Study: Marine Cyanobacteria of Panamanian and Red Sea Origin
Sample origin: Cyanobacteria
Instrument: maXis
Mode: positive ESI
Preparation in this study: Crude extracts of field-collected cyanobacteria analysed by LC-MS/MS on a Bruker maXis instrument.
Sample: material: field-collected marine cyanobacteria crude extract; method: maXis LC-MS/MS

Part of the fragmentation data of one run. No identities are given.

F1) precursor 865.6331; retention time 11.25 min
113.135 11
145.069 11
153.057 12
162.088 11
171.064 18
199.126 13
257.135 11
273.188 11
386.963 11
394.400 17
411.343 34
459.241 12
477.318 173
478.319 69
479.323 14
533.252 11
593.268 13
691.391 12
844.648 11
861.492 11
861.544 13
861.676 26
862.489 11
862.663 24
863.572 58
863.664 18
863.952 10
865.623 999

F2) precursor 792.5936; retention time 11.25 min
184.075 69
266.285 74
278.283 177
279.269 152
280.269 42
284.293 41
296.296 469
297.297 85
302.269 42
314.306 180
315.313 74
322.269 38
354.299 61
477.323 39
562.522 96
563.528 47
580.527 163
581.536 69
582.540 40
598.540 270
599.544 124
600.554 65
616.553 999
617.555 467
618.559 91
774.571 81
789.505 41
792.585 571

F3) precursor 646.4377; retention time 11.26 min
216.137 108
217.123 53
233.138 37
234.149 66
235.147 58
242.116 53
244.133 106
253.140 58
256.136 43
262.145 183
280.153 153
302.136 89
362.158 78
414.263 132
474.283 165
475.283 52
526.388 74
527.393 44
534.306 60
584.210 41
585.219 50
586.413 200
587.417 48
588.407 59
644.415 109
644.469 50
644.564 38
646.431 999

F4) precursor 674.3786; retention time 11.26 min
147.042 31
233.082 42
355.186 30
410.284 29
445.273 30
461.235 64
475.249 64
477.322 29
500.490 28
503.230 30
506.313 28
517.261 69
535.262 49
563.329 35
578.250 28
588.342 46
604.324 42
606.333 39
617.399 58
631.281 28
632.323 174
633.323 152
634.331 31
646.376 74
653.279 28
656.506 30
671.331 30
674.373 999

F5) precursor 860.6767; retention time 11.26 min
133.085 161
169.062 59
177.111 114
183.119 44
269.048 64
287.155 147
312.308 47
411.349 78
472.344 54
477.321 197
478.323 70
503.252 47
536.270 72
560.394 48
592.266 46
687.405 61
773.345 56
798.508 68
799.536 68
815.466 55
842.621 48
843.635 54
844.478 44
844.637 55
858.482 52
858.531 82
858.623 114
860.668 999

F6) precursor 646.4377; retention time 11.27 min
107.092 58
188.143 68
190.160 71
207.139 68
216.139 192
217.126 64
218.153 59
223.097 76
234.151 216
244.136 82
262.145 175
280.154 320
281.157 66
298.169 62
363.160 80
414.260 160
474.280 356
475.283 121
526.388 181
534.307 59
535.309 106
565.279 82
573.283 75
586.406 310
587.407 165
644.414 120
644.489 100
646.430 999

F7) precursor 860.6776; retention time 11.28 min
117.093 189
130.069 216
133.086 628
137.132 238
153.057 242
154.992 223
161.131 265
177.110 999
262.244 212
280.271 185
311.293 185
399.292 220
411.350 269
421.269 231
472.349 216
477.319 624
485.229 189
523.274 216
534.264 204
535.272 333
547.239 185
800.494 185
843.643 409
857.534 333
857.592 204
858.527 598
858.606 458
858.825 220

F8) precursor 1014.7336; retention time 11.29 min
165.125 32
236.129 20
254.139 25
259.114 20
448.268 56
477.318 227
478.318 40
479.328 25
481.239 19
499.359 20
500.368 30
503.333 20
524.184 19
557.358 19
558.376 250
559.383 36
560.392 999
561.396 522
562.397 90
563.357 90
563.408 51
564.360 38
565.371 33
566.348 18
789.008 18
1011.620 18
1012.547 22
1012.632 31

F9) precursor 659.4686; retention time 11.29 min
155.083 82
175.114 77
223.145 161
269.149 176
274.138 81
333.141 266
334.127 145
348.146 103
375.182 100
417.273 139
463.278 81
465.337 94
477.360 90
547.333 125
548.347 78
599.434 86
626.556 109
642.539 103
643.423 85
644.410 86
656.420 108
656.541 126
656.619 104
656.925 113
657.463 98
657.510 89
657.559 80
659.460 999

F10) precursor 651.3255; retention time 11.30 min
473.232 60
474.238 43
477.265 41
503.245 48
504.250 34
515.239 40
516.246 40
531.238 182
532.238 78
545.255 184
546.256 58
547.261 70
548.273 36
550.254 32
559.232 69
560.242 36
563.263 39
565.282 286
566.284 139
567.290 33
573.282 146
574.286 92
591.262 44
633.305 219
634.311 77
648.428 53
649.392 54
651.317 999

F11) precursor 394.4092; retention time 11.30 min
125.062 166
139.114 241
143.828 237
149.022 999
150.026 475
153.054 196
171.063 204
308.286 158
378.384 166
391.287 179
392.289 254
394.405 779

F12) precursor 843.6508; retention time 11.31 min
133.086 159
171.065 159
173.945 129
177.111 212
291.194 142
341.336 112
385.369 112
393.292 141
474.353 651
475.370 131
477.318 999
477.390 120
478.321 287
533.249 120
534.261 195
535.268 521
536.272 205
537.287 141
549.244 136
569.277 148
591.349 227
799.483 109
827.495 131
827.561 112
839.590 142
841.440 114
841.546 163
841.689 168
